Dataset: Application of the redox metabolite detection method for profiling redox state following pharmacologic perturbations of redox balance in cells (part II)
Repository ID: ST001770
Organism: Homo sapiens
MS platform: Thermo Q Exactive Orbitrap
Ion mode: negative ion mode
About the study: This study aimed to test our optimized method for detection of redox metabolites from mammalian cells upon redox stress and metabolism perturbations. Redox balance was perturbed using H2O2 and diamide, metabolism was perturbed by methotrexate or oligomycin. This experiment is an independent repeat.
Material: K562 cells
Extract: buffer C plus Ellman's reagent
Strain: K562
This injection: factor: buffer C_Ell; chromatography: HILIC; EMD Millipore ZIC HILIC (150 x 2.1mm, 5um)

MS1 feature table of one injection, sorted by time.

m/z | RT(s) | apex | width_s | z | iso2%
76.970 | 839 | 1.2e5 | 146 | - | -
421.227 | 839 | 9.0e4 | 128 | 1 | -
177.029 | 839 | 6.1e4 | 61 | - | -
435.170 | 839 | 5.8e4 | 10 | - | -
143.108 | 841 | 6.8e5 | 35 | 1 | -
147.030 | 841 | 5.3e5 | 26 | - | -
101.024 | 841 | 2.0e5 | 363 | - | -
170.997 | 841 | 9.6e4 | 129 | - | -
188.020 | 841 | 8.8e4 | 50 | - | -
587.275 | 841 | 7.2e4 | 11 | 1 | -
92.022 | 841 | 6.4e4 | 96 | - | -
238.128 | 841 | 6.4e4 | 59 | - | -
83.014 | 841 | 5.6e4 | 109 | - | -
154.062 | 843 | 2.5e5 | 43 | - | -
138.020 | 843 | 1.7e5 | 57 | - | -
641.291 | 843 | 1.6e5 | 28 | 1 | -
127.999 | 843 | 9.9e4 | 43 | - | -
566.297 | 843 | 9.4e4 | 27 | 1 | -
663.272 | 843 | 7.0e4 | 15 | - | -
913.519 | 843 | 6.6e4 | 24 | - | -
190.036 | 843 | 6.2e4 | 26 | - | -
169.124 | 843 | 5.5e4 | 76 | - | -
293.176 | 845 | 2.7e5 | 292 | - | -
619.308 | 846 | 6.1e5 | 22 | 1 | 5
89.024 | 846 | 4.3e5 | 26 | - | -
445.194 | 846 | 3.4e5 | 28 | - | -
173.112 | 846 | 2.6e5 | 17 | - | -
145.014 | 846 | 2.4e5 | 48 | - | -
891.539 | 846 | 1.5e5 | 19 | - | -
195.051 | 846 | 1.2e5 | 46 | - | -
251.094 | 846 | 1.2e5 | 38 | - | -
718.429 | 846 | 9.9e4 | 19 | - | -
557.306 | 846 | 8.0e4 | 19 | 1 | 45
131.088 | 846 | 5.5e4 | 17 | - | -
565.294 | 847 | 3.4e5 | 28 | - | -
544.314 | 847 | 7.3e4 | 12 | - | -
156.078 | 848 | 1.0e6 | 24 | - | -
174.102 | 848 | 6.4e5 | 22 | - | -
271.081 | 848 | 3.7e5 | 36 | - | -
88.004 | 848 | 1.1e5 | 11 | - | -
